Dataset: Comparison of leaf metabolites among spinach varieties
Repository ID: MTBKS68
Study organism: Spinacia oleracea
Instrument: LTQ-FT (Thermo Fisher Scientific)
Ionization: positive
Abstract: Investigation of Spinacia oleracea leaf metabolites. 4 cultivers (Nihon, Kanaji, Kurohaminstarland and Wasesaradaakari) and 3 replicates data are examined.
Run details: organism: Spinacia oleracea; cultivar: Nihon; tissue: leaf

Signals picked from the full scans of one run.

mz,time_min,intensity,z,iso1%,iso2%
540.599,31.79,7.1e3,-,-,-
381.035,31.83,1.6e4,-,-,-
1045.160,31.83,1.4e4,-,-,-
382.029,31.83,9.2e3,-,-,-
570.323,31.83,8.7e3,-,-,-
844.640,31.90,1.1e4,-,-,-
1103.701,31.90,1.1e4,-,-,-
359.750,31.93,9.1e3,-,-,-
540.620,31.93,5.9e3,-,-,-
469.353,31.97,3.6e4,-,-,-
810.933,31.97,1.0e4,-,-,-
142.097,32.00,3.0e4,-,-,-
415.197,32.00,1.7e4,-,-,-
304.640,32.00,1.1e4,-,-,-
269.812,32.00,9.3e3,-,-,-
811.882,32.00,4.9e3,-,-,-
142.098,32.06,2.9e4,-,-,-
377.041,32.10,4.1e4,1,16,-
609.259,32.10,1.9e4,-,-,-
844.307,32.10,1.8e4,-,-,-
1495.686,32.10,1.4e4,-,-,-
1139.651,32.10,8.3e3,-,-,-
810.398,32.13,2.1e4,-,-,-
1013.168,32.13,1.4e4,-,-,-
391.284,32.13,1.1e4,-,-,-
726.359,32.13,6.0e3,-,-,-
142.097,32.17,2.7e4,-,-,-
236.184,32.20,3.8e4,-,-,-
249.206,32.20,1.4e4,-,-,-
609.299,32.20,8.1e3,-,-,-
541.280,32.29,2.2e4,-,-,-
235.183,32.33,1.6e4,-,-,-
844.474,32.33,1.4e4,-,-,-
394.329,32.33,1.2e4,-,-,-
249.206,32.33,1.1e4,-,-,-
189.018,32.33,6.5e3,-,-,-
811.880,32.33,5.4e3,-,-,-
469.353,32.36,4.2e4,-,-,-
377.041,32.36,3.8e4,-,-,-
143.118,32.36,1.3e4,-,-,-
377.027,32.36,6.6e3,-,-,-
188.019,32.39,1.0e4,-,-,-
852.558,32.39,9.1e3,-,-,-
215.163,32.42,2.7e4,-,-,-
249.206,32.45,1.1e4,-,-,-
304.637,32.45,5.1e3,-,-,-
415.197,32.52,1.2e4,-,-,-
188.019,32.55,9.1e3,-,-,-
266.232,32.59,3.6e4,-,-,-
198.185,32.59,1.0e4,-,-,-
818.412,32.59,7.6e3,-,-,-
540.601,32.59,7.2e3,-,-,-
249.206,32.62,1.4e4,-,-,-
667.128,32.62,1.3e4,-,-,-
394.339,32.65,7.7e3,-,-,-
239.212,32.65,6.7e3,-,-,-
142.098,32.68,2.9e4,-,-,-
810.899,32.68,1.6e4,-,-,-
608.267,32.71,1.6e4,-,-,-
1495.682,32.71,1.1e4,-,-,-
377.041,32.74,3.8e4,-,-,-
343.295,32.74,1.6e4,-,-,-
1139.650,32.74,7.7e3,-,-,-
726.357,32.74,5.4e3,-,-,-
394.330,32.77,1.2e4,-,-,-
1118.671,32.77,4.8e3,-,-,-
142.097,32.79,2.8e4,-,-,-
818.914,32.79,6.7e3,-,-,-
143.118,32.89,1.3e4,-,-,-
188.018,32.89,9.2e3,-,-,-
377.041,32.92,4.3e4,-,-,-
266.232,32.92,3.4e4,-,-,-
379.038,32.92,3.4e4,-,-,-
609.264,32.92,2.0e4,1,30,-
681.144,32.95,1.6e4,-,-,-
539.626,32.95,1.3e4,-,-,-
551.351,32.95,9.4e3,-,-,-
236.184,32.99,3.7e4,-,-,-
280.248,32.99,9.9e3,-,-,-
521.092,32.99,7.3e3,-,-,-
812.416,32.99,6.7e3,-,-,-
697.139,33.02,2.6e4,1,39,-
405.208,33.02,5.7e3,-,-,-
993.756,33.05,1.0e4,-,-,-
540.600,33.05,5.5e3,3,87,-
378.043,33.05,5.0e3,-,-,-
810.899,33.11,1.9e4,-,-,-
570.825,33.11,6.2e3,-,-,-
377.041,33.15,3.8e4,-,-,-
807.790,33.15,8.7e3,-,-,-
992.953,33.18,3.5e4,-,-,-
1103.700,33.18,7.9e3,-,-,-
188.019,33.21,8.8e3,-,-,-
379.038,33.25,3.1e4,-,-,-
415.448,33.25,1.0e4,-,-,-
540.954,33.25,7.4e3,-,-,-
266.232,33.28,3.3e4,-,-,-
553.260,33.28,1.3e4,3,78,-
651.133,33.31,3.3e4,1,32,-
609.263,33.31,1.9e4,-,-,-
